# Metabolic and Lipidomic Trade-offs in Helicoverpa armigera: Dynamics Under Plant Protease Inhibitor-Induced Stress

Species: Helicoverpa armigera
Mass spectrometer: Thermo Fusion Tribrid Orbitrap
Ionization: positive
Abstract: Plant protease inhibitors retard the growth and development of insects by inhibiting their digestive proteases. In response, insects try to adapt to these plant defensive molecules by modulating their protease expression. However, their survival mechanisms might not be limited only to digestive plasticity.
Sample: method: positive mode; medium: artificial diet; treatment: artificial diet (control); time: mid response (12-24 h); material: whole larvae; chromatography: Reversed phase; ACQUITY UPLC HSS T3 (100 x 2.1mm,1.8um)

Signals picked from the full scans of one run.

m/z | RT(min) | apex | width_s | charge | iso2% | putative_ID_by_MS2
785.654 | 13.35 | 1.9e6 | 21 | 1 | - | SM 40:2;O2, C45H89N2O6P [M+H]+
642.604 | 13.38 | 6.8e6 | 11 | 1 | 8 | DG 36:0, C39H76O5 [M+NH4]+
647.559 | 13.38 | 5.6e6 | 11 | 1 | 10 |
607.567 | 13.38 | 3.0e6 | 11 | 1 | 9 |
860.735 | 13.41 | 5.5e6 | 13 | 1 | - |
865.690 | 13.45 | 1.6e6 | 13 | 1 | - |
912.767 | 13.51 | 7.4e7 | 11 | 1 | - |
917.720 | 13.51 | 2.1e7 | 13 | 1 | - |
886.750 | 13.51 | 1.0e7 | 15 | 1 | - |
939.778 | 13.51 | 4.0e6 | 11 | 1 | 20 |
891.706 | 13.51 | 2.7e6 | 15 | 1 | - |
933.695 | 13.51 | 1.7e6 | 13 | 1 | - |
684.614 | 13.54 | 1.8e6 | 17 | 1 | 12 | TG 38:0, C41H78O6 [M+NH4]+
699.596 | 13.57 | 1.8e6 | 11 | 1 | 9 |
874.751 | 13.60 | 2.2e6 | 17 | 1 | - |
862.750 | 13.72 | 8.1e6 | 15 | 1 | - |
816.649 | 13.72 | 4.9e6 | 22 | 1 | 14 | C46H90NO8P [M+H]+
787.670 | 13.72 | 2.1e6 | 16 | 1 | - |
867.706 | 13.72 | 2.0e6 | 13 | 1 | - |
836.735 | 13.72 | 1.7e6 | 11 | 1 | - |
782.645 | 13.72 | 1.0e6 | 11 | 1 | 17 |
652.661 | 13.72 | 1.0e6 | 13 | 1 | 12 | C42H85NO3 [M+H]+
914.782 | 13.78 | 1.2e8 | 13 | 1 | - |
888.767 | 13.78 | 7.9e7 | 11 | 1 | - | C55H102NO7+
919.736 | 13.78 | 1.9e7 | 17 | 1 | - |
893.721 | 13.78 | 1.1e7 | 15 | 1 | - |
941.793 | 13.78 | 4.9e6 | 17 | 1 | 17 |
935.711 | 13.78 | 1.3e6 | 17 | 1 | - |
812.656 | 13.88 | 5.1e7 | 13 | 1 | 18 |
795.630 | 13.88 | 3.8e6 | 11 | 1 | 21 |
817.611 | 13.91 | 4.5e6 | 13 | 1 | 16 |
876.767 | 13.91 | 3.2e6 | 15 | 1 | - | C54H102NO7+
839.667 | 13.91 | 2.2e6 | 13 | 1 | 15 |
892.740 | 13.91 | 2.0e6 | 11 | 1 | - | C57H98NO6+
800.654 | 13.91 | 1.5e6 | 25 | 1 | 13 | PC O-38:2, C46H90NO7P [M+H]+
712.646 | 13.91 | 1.4e6 | 13 | 1 | 12 | TG 40:0, C43H82O6 [M+NH4]+
902.782 | 13.94 | 2.2e6 | 13 | 1 | - |
838.751 | 13.94 | 1.1e6 | 11 | 1 | 14 | C51H100NO7+
764.677 | 13.97 | 1.7e6 | 13 | 1 | - |
821.664 | 14.00 | 1.3e6 | 11 | 1 | 20 |
921.751 | 14.03 | 1.1e7 | 16 | 1 | - |
816.708 | 14.03 | 1.0e7 | 14 | 1 | - |
895.737 | 14.03 | 8.8e6 | 11 | 1 | - |
790.693 | 14.03 | 2.3e6 | 16 | 1 | - | TG 46:3, C49H88O6 [M+NH4]+
772.649 | 14.03 | 1.5e6 | 11 | 1 | - |
869.722 | 14.03 | 1.1e6 | 20 | 1 | - |
916.797 | 14.06 | 8.2e7 | 16 | 1 | - |
890.782 | 14.06 | 7.6e7 | 14 | 1 | - | C55H104NO7+
864.766 | 14.06 | 8.9e6 | 13 | 1 | - |
943.809 | 14.06 | 3.2e6 | 18 | 1 | 13 |
842.664 | 14.06 | 2.7e6 | 24 | 1 | 18 | C48H92NO8P [M+H]+
847.680 | 14.06 | 1.0e6 | 15 | 1 | - |
894.755 | 14.12 | 7.2e7 | 11 | 1 | - |
868.740 | 14.12 | 2.1e7 | 13 | 1 | - | TG 52:6, C55H94O6 [M+NH4]+
842.724 | 14.12 | 1.3e7 | 15 | 1 | - |
942.815 | 14.12 | 1.9e6 | 15 | - | - |
873.695 | 14.12 | 1.7e6 | 13 | 1 | - |
752.677 | 14.12 | 9.6e5 | 13 | 1 | - | TG 43:1, C46H86O6 [M+NH4]+
899.710 | 14.15 | 5.6e6 | 11 | 1 | - |
778.693 | 14.15 | 2.0e6 | 15 | 1 | - | TG 45:2, C48H88O6 [M+NH4]+
878.782 | 14.15 | 1.2e6 | 20 | 1 | - |
830.724 | 14.18 | 8.1e6 | 13 | 1 | - | TG 49:4, C52H92O6 [M+NH4]+
672.597 | 14.18 | 1.2e6 | 11 | 1 | 10 |
804.709 | 14.21 | 3.0e6 | 11 | 1 | - | TG 47:3, C50H90O6 [M+NH4]+
904.797 | 14.21 | 2.1e6 | 14 | 1 | - |
882.756 | 14.24 | 7.1e6 | 9 | 1 | - | TG 53:6, C56H96O6 [M+NH4]+
923.762 | 14.24 | 3.2e6 | 22 | 1 | - |
861.695 | 14.24 | 2.0e6 | 7 | 1 | - |
740.677 | 14.24 | 1.2e6 | 9 | 1 | - |
892.797 | 14.27 | 2.9e7 | 14 | 1 | 18 |
856.740 | 14.27 | 2.1e7 | 9 | 1 | - | TG 51:5, C54H94O6 [M+NH4]+
792.708 | 14.27 | 1.7e7 | 9 | 1 | 15 |
866.782 | 14.27 | 4.5e6 | 13 | 1 | 22 |
766.693 | 14.27 | 2.6e6 | 11 | 1 | 14 | TG 44:1, C47H88O6 [M+NH4]+
823.680 | 14.27 | 1.4e6 | 12 | - | - |
797.664 | 14.27 | 1.2e6 | 11 | - | - |
818.724 | 14.30 | 2.3e7 | 11 | 1 | - |
849.695 | 14.30 | 5.1e6 | 7 | 1 | 23 |
876.714 | 14.30 | 1.3e6 | 17 | - | - |
844.740 | 14.33 | 1.7e8 | 12 | 1 | - | TG 50:4, C53H94O6 [M+NH4]+
918.812 | 14.33 | 3.4e7 | 16 | 1 | 20 | C57H104O7 [M+NH4]+
896.823 | 14.36 | 4.4e6 | 9 | 1 | - |
599.504 | 14.36 | 1.9e6 | 12 | 1 | - |
969.714 | 14.36 | 9.9e5 | 14 | - | - |
896.771 | 14.39 | 9.0e8 | 14 | 1 | - | TG 54:6, C57H98O6 [M+NH4]+
870.755 | 14.39 | 1.1e8 | 16 | 1 | - | TG 52:5, C55H96O6 [M+NH4]+
224.191 | 14.39 | 1.9e6 | 14 | - | - |
901.783 | 14.39 | 1.2e6 | 12 | - | - |
224.442 | 14.39 | 1.2e6 | 14 | - | - |
224.195 | 14.39 | 1.2e6 | 12 | - | - |
879.745 | 14.39 | 1.1e6 | 9 | 1 | - |
917.701 | 14.39 | 9.4e5 | 14 | 1 | - |
901.725 | 14.42 | 1.4e7 | 14 | 1 | - |
923.782 | 14.42 | 8.3e6 | 14 | 1 | 17 |
944.829 | 14.42 | 2.7e6 | 16 | 1 | - | C59H110NO7+
880.718 | 14.42 | 2.4e6 | 12 | 1 | 29 |
906.812 | 14.42 | 1.1e6 | 14 | 1 | - |
958.786 | 14.42 | 1.1e6 | 12 | 1 | - |
875.711 | 14.45 | 2.2e6 | 17 | - | - | C55H96NaO6+
922.786 | 14.45 | 1.1e6 | 14 | - | - |
